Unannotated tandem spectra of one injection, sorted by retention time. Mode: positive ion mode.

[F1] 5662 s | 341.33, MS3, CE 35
m/z  intensidad
134.9994  191
144.9213  144
159.0075  222
173.1104  326
181.0856  175
232.8115  282
233.4389  467
247.4687  204
251.3874  999
323.3375  647

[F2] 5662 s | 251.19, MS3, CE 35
m/z  intensidad
56.1886  493
81.0416  579
106.8699  382
109.1414  350
112.9661  579
121.1367  782
135.0936  999
149.0672  906
155.1196  431
163.1994  791

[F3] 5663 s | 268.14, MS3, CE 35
m/z  intensidad
184.0398  22
212.0914  999
252.1809  100

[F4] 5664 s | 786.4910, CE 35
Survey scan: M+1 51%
m/z  intensidad
505.4014  33
545.5343  67
609.4545  33
627.5201  193
645.4905  46
668.4288  999
725.2591  70
750.6073  186
767.8849  41
768.5257  411

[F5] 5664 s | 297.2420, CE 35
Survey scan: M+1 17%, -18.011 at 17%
m/z  intensidad
138.9874  29
152.9670  24
171.0569  38
197.1045  51
221.0517  20
237.2787  16
239.2765  72
243.1769  14
261.2484  37
279.1384  999

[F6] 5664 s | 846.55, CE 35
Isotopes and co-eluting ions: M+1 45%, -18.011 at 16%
m/z  intensidad
533.6137  146
566.6000  132
577.3718  82
606.1969  142
646.4575  248
660.6434  165
700.3273  161
728.6412  396
746.5476  999
828.4656  933

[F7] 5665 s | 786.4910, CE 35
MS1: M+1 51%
m/z  intensidad
614.5773  161
628.8734  280
647.4875  136
654.4614  320
669.4296  642
670.4813  336
708.7647  198
734.2473  172
752.6491  697
770.4277  999

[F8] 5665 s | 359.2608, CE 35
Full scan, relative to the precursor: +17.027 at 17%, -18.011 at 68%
m/z  intensidad
121.1603  64
234.9380  16
247.2697  37
251.2492  406
265.2761  87
273.1841  17
275.3065  20
315.2115  15
323.3306  26
341.3579  999

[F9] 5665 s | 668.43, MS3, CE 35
m/z  intensidad
220.2149  161
238.2344  144
318.2682  266
336.3097  105
351.3801  56
374.2361  673
392.3709  464
570.5541  999
588.6976  161
650.4344  120

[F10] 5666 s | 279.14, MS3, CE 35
m/z  intensidad
94.9560  154
137.1280  229
168.6489  235
182.9390  279
203.1839  404
221.1141  655
235.2158  137
237.2803  374
243.2499  391
261.3012  999

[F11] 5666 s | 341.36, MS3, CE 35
m/z  intensidad
121.1054  302
135.2508  142
144.8262  143
159.0762  177
173.0790  120
186.9092  96
233.2450  439
247.4153  293
251.3256  999
323.2886  608

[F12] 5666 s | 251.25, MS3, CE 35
m/z  intensidad
121.0355  489
135.1579  999
233.2795  357

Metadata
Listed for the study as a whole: food metagenome, blank sample
Acquired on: LTQ-FT (Thermo Fisher Scientific)
Sample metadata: organism: food metagenome; food: Tofu
Dataset: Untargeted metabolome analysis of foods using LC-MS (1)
